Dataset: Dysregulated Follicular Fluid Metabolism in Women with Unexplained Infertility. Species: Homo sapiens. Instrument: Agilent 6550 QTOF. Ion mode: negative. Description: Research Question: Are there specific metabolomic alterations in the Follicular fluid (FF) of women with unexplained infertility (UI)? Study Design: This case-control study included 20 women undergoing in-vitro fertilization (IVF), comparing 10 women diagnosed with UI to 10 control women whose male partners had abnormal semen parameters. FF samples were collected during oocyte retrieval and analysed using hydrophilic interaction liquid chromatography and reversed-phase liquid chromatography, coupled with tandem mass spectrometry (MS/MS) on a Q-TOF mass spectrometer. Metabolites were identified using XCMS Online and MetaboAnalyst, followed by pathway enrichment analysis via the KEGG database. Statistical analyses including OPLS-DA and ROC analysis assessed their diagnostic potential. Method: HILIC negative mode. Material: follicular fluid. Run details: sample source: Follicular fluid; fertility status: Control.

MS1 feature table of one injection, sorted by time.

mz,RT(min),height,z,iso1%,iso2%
966.0328,5.95,7.2e2,-,-,-
901.0236,5.95,7.0e2,-,-,-
786.0244,5.95,6.9e2,-,-,-
952.0327,5.95,5.7e2,-,-,-
427.2803,5.97,1.5e3,-,-,-
455.3117,5.97,1.3e3,-,-,-
115.0176,5.97,1.3e3,-,-,-
619.2791,5.97,1.1e3,-,-,-
331.0970,5.97,8.6e2,-,-,-
152.0321,5.97,7.0e2,-,-,-
600.5260,5.97,6.1e2,-,-,-
433.2299,6.00,1.3e3,-,-,-
457.2285,6.00,1.2e3,-,-,-
955.0397,6.00,1.1e3,1,88,-
826.0333,6.00,9.8e2,-,-,-
797.0357,6.00,9.4e2,-,-,-
996.0401,6.00,8.9e2,-,-,-
792.0399,6.00,8.3e2,-,-,-
137.0223,6.04,1.1e3,-,-,-
803.0204,6.04,1.1e3,-,-,-
230.0313,6.04,1.0e3,-,-,-
769.0282,6.04,1.0e3,1,71,-
993.0375,6.04,1.0e3,-,-,-
788.0223,6.04,9.0e2,-,-,-
785.0339,6.04,9.0e2,-,-,-
713.0217,6.04,8.8e2,-,-,-
992.0473,6.04,8.8e2,-,-,-
737.0162,6.04,8.5e2,-,-,-
751.0218,6.04,8.4e2,-,-,-
767.0289,6.04,8.4e2,-,-,-
800.0364,6.04,8.1e2,-,-,-
739.0301,6.04,8.0e2,-,-,-
696.0286,6.04,6.2e2,-,-,-
579.0175,6.04,6.1e2,-,-,-
188.9787,6.07,1.6e3,-,-,-
803.0332,6.07,1.3e3,1,70,76
985.0459,6.07,1.3e3,1,77,-
963.0372,6.07,1.3e3,1,70,-
981.0432,6.07,1.2e3,1,84,97
899.0319,6.07,1.2e3,-,-,-
